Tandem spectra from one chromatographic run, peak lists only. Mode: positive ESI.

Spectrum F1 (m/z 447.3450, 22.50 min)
447.341 <100%> 365.145 <84%> 90.975 <56%> 139.033 <33%> 71.084 <26%> 404.791 <24%> 95.084 <22%> 409.169 <18%> 389.179 <17%> 149.024 <16%> 226.949 <15%> 375.182 <15%> 376.248 <14%> 266.112 <14%> 158.964 <14%> 369.792 <13%> 405.784 <13%> 236.166 <12%>

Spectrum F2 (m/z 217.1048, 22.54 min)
217.104 <100%> 84.960 <69%> 82.947 <47%> 169.099 <12%> 82.974 <5%> 85.008 <4%>

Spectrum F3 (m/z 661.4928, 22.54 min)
661.485 <100%> 636.404 <10%> 85.100 <8%> 181.082 <8%> 222.887 <7%> 259.167 <7%> 380.002 <7%> 195.058 <7%> 290.144 <6%> 579.340 <6%> 394.007 <5%> 519.169 <5%> 648.403 <5%> 392.838 <5%> 605.316 <5%> 607.383 <4%> 479.250 <4%> 373.163 <4%>

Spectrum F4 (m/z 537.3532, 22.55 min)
356.986 <100%> 391.209 <89%> 110.033 <82%> 507.366 <80%> 74.045 <79%> 147.062 <79%> 281.174 <66%> 367.241 <63%> 87.041 <62%> 326.965 <60%> 299.079 <59%> 449.331 <58%> 521.135 <56%> 281.047 <55%> 334.910 <51%> 371.215 <51%> 311.236 <47%> 399.175 <45%>

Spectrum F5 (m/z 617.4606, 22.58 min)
617.461 <100%> 89.059 <12%> 115.077 <8%> 293.145 <5%> 575.444 <5%> 386.166 <4%> 414.869 <4%> 550.418 <4%> 192.938 <4%> 130.158 <3%> 430.744 <3%> 282.902 <3%> 601.511 <3%> 413.372 <3%> 335.168 <2%> 562.318 <2%> 505.341 <2%> 554.715 <2%>

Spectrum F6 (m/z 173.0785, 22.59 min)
146.081 <100%> 92.903 <83%> 105.955 <43%> 105.980 <9%> 92.938 <5%>

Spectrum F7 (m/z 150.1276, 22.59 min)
150.130 <100%> 69.981 <62%> 63.928 <29%> 64.935 <28%> 108.960 <26%> 121.086 <21%> 66.932 <20%> 134.095 <19%> 135.103 <16%> 82.924 <12%> 136.094 <8%> 63.940 <8%>

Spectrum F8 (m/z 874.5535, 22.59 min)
806.565 <100%> 807.569 <29%> 874.557 <25%> 106.951 <11%> 301.212 <10%> 146.977 <10%> 117.067 <10%> 623.498 <9%> 507.308 <7%> 751.234 <7%> 830.705 <7%> 807.128 <6%> 808.576 <6%> 829.414 <6%> 226.950 <6%> 486.248 <5%> 507.264 <5%> 747.491 <5%>

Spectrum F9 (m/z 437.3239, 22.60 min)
437.325 <100%> 371.157 <14%> 90.977 <14%> 133.100 <9%> 279.214 <9%> 113.059 <9%> 326.162 <8%> 80.946 <7%> 203.024 <7%> 358.307 <6%> 316.793 <6%> 116.050 <6%> 343.189 <6%> 282.898 <5%> 292.833 <5%> 353.779 <4%> 220.931 <4%> 389.193 <4%>

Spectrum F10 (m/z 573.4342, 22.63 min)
573.432 <100%> 524.342 <5%> 541.772 <3%> 459.809 <3%> 506.784 <3%> 534.897 <2%> 557.068 <2%> 334.205 <2%> 443.293 <2%> 90.974 <2%> 307.960 <2%> 382.835 <1%> 371.165 <1%> 571.836 <1%> 96.921 <1%> 81.067 <1%> 170.209 <1%>

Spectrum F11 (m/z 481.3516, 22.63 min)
481.349 <100%> 442.302 <10%> 327.198 <10%> 89.059 <10%> 124.046 <9%> 345.976 <8%> 233.092 <7%> 446.358 <7%> 418.837 <7%> 287.236 <7%> 281.245 <7%> 266.215 <6%> 371.994 <6%> 239.237 <5%> 237.141 <5%> 377.784 <5%> 425.268 <5%> 436.306 <4%>

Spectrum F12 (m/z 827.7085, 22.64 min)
827.704 <100%> 423.242 <12%> 771.491 <10%> 794.895 <10%> 207.100 <8%> 798.674 <7%> 558.845 <7%> 558.449 <7%> 699.138 <7%> 556.850 <7%> 295.139 <6%> 568.932 <6%> 691.444 <5%> 691.736 <4%> 624.597 <4%> 444.803 <4%> 214.025 <4%> 492.366 <4%>

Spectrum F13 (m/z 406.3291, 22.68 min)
375.250 <100%> 406.328 <80%> 362.325 <69%> 360.321 <64%> 376.187 <58%> 94.024 <56%> 293.177 <55%> 163.015 <52%> 68.995 <47%> 345.912 <40%> 318.792 <34%> 221.174 <31%> 107.964 <30%> 151.149 <30%> 125.002 <29%> 64.976 <24%> 167.066 <22%> 138.083 <20%>

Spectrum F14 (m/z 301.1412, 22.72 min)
60.043 <100%> 123.115 <70%> 116.053 <62%> 294.177 <58%> 154.034 <41%> 252.830 <26%> 232.194 <16%> 298.223 <14%> 194.213 <7%> 154.067 <5%> 123.149 <5%> 294.228 <5%> 60.076 <4%>

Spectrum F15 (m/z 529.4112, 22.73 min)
529.410 <100%> 123.040 <8%> 329.887 <5%> 490.721 <4%> 283.257 <4%> 219.168 <4%> 495.584 <4%> 282.902 <3%> 412.316 <3%> 450.327 <3%> 352.888 <2%> 375.146 <2%> 394.926 <2%> 391.028 <2%> 398.779 <2%> 369.099 <2%> 80.946 <2%> 245.150 <2%>

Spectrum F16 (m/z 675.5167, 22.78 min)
675.518 <100%> 471.757 <15%> 308.294 <11%> 378.265 <9%> 311.288 <9%> 379.215 <9%> 441.297 <8%> 309.027 <5%> 671.295 <5%> 555.704 <5%> 311.337 <5%> 495.166 <5%> 562.682 <4%> 81.068 <4%> 372.948 <4%> 460.869 <4%> 542.828 <4%> 590.437 <4%>

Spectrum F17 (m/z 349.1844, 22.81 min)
349.183 <100%> 171.070 <11%> 205.014 <7%> 252.877 <7%> 259.129 <6%> 194.860 <5%> 317.122 <5%> 184.888 <4%> 185.041 <4%> 123.051 <2%> 209.873 <1%> 171.128 <1%> 194.887 <1%> 154.097 <1%> 221.826 <1%> 331.004 <1%> 248.724 <1%> 240.133 <1%>

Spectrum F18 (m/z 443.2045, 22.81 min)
443.205 <100%> 142.938 <22%> 202.956 <16%> 81.069 <13%> 319.120 <9%> 107.964 <8%> 385.257 <8%> 250.990 <7%> 304.667 <7%> 90.976 <6%> 315.062 <6%> 144.932 <6%> 363.245 <5%> 168.894 <4%> 266.925 <4%> 245.982 <4%> 411.205 <3%> 212.906 <3%>

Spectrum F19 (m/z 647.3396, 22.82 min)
647.340 <100%> 87.080 <13%> 443.797 <11%> 413.267 <11%> 89.060 <10%> 533.678 <9%> 443.208 <8%> 294.948 <6%> 602.695 <6%> 407.790 <5%> 80.948 <5%> 442.855 <5%> 581.093 <5%> 559.699 <4%> 499.809 <4%> 226.954 <4%> 349.231 <4%> 504.509 <4%>

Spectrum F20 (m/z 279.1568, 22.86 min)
84.960 <100%> 149.023 <43%> 136.063 <33%> 71.086 <27%> 189.041 <24%> 192.956 <23%> 64.977 <23%> 150.021 <20%> 145.016 <16%> 244.034 <15%> 168.138 <15%> 101.061 <14%> 186.242 <7%> 221.006 <6%> 116.077 <4%>

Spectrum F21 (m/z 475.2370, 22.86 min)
317.105 <100%> 339.147 <42%> 370.825 <41%> 236.952 <31%> 350.737 <31%> 142.962 <30%> 393.102 <28%> 236.931 <27%> 208.117 <23%> 160.990 <23%> 273.115 <20%> 82.943 <20%> 431.803 <19%> 371.163 <17%> 234.840 <17%> 260.965 <17%> 357.862 <14%> 340.158 <13%>

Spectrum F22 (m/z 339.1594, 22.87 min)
142.938 <100%> 163.115 <27%> 147.039 <26%> 220.837 <24%> 253.867 <20%> 233.111 <19%> 82.947 <11%> 275.160 <11%> 82.978 <8%> 164.010 <5%> 295.192 <5%> 301.144 <4%> 298.042 <4%>

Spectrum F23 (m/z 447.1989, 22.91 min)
365.146 <100%> 360.330 <18%> 383.154 <16%> 367.094 <16%> 366.142 <14%> 279.089 <12%> 60.084 <12%> 376.248 <12%> 389.131 <9%> 333.137 <8%> 318.882 <7%> 367.738 <5%> 207.192 <5%> 91.122 <4%>

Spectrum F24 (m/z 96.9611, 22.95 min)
80.972 <100%> 90.443 <5%> 81.007 <5%>

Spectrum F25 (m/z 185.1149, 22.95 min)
84.960 <100%> 131.162 <63%> 74.931 <45%> 101.965 <45%> 84.946 <38%> 100.965 <37%> 130.157 <33%> 96.961 <32%> 102.963 <31%> 67.933 <24%> 98.960 <23%> 60.939 <19%> 168.138 <17%> 99.969 <14%> 84.992 <5%> 96.989 <4%> 100.994 <4%>

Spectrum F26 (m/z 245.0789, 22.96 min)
100.958 <100%> 134.901 <88%> 84.960 <79%> 204.887 <64%> 132.885 <52%> 172.931 <45%> 201.073 <39%> 156.886 <32%> 235.946 <30%> 157.895 <26%> 202.845 <20%> 89.967 <9%> 134.948 <7%> 202.865 <5%> 204.946 <5%> 85.009 <5%> 101.011 <4%>

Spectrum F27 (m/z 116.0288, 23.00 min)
62.982 <100%> 75.002 <83%> 70.063 <82%> 72.986 <58%> 63.028 <5%> 70.098 <4%>

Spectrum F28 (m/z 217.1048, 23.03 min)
128.869 <100%> 107.058 <72%> 217.103 <56%> 188.131 <51%> 136.937 <50%> 115.965 <34%> 96.962 <28%> 141.917 <23%> 142.076 <7%> 118.920 <7%> 128.922 <6%> 96.982 <5%>

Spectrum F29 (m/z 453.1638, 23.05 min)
413.261 <100%> 301.140 <99%> 413.289 <76%> 293.831 <48%> 240.053 <47%> 378.942 <47%> 310.025 <46%> 309.020 <40%> 413.193 <38%> 342.830 <38%> 240.842 <38%> 214.911 <37%> 316.148 <36%> 268.147 <35%> 317.150 <34%> 371.162 <32%> 231.082 <31%> 414.259 <31%>

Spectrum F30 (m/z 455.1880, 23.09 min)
455.187 <100%> 396.816 <84%> 248.075 <80%> 64.977 <52%> 90.976 <45%> 249.811 <45%> 98.985 <42%> 397.726 <37%> 365.823 <36%> 316.373 <30%> 326.785 <28%> 233.060 <28%> 310.862 <26%> 416.728 <23%> 311.256 <19%> 396.694 <18%> 372.754 <15%> 327.772 <14%>

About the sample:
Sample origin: Homo sapiens
Mass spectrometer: 6540 Q-TOF LC/MS
Preparation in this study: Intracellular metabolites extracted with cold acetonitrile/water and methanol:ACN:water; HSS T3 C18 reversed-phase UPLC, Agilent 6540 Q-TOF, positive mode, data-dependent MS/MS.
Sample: time: 16 h; treatment: unstimulated control; material: MAIT cells (CD161+ TCR Va7.2+), intracellular extract
Title: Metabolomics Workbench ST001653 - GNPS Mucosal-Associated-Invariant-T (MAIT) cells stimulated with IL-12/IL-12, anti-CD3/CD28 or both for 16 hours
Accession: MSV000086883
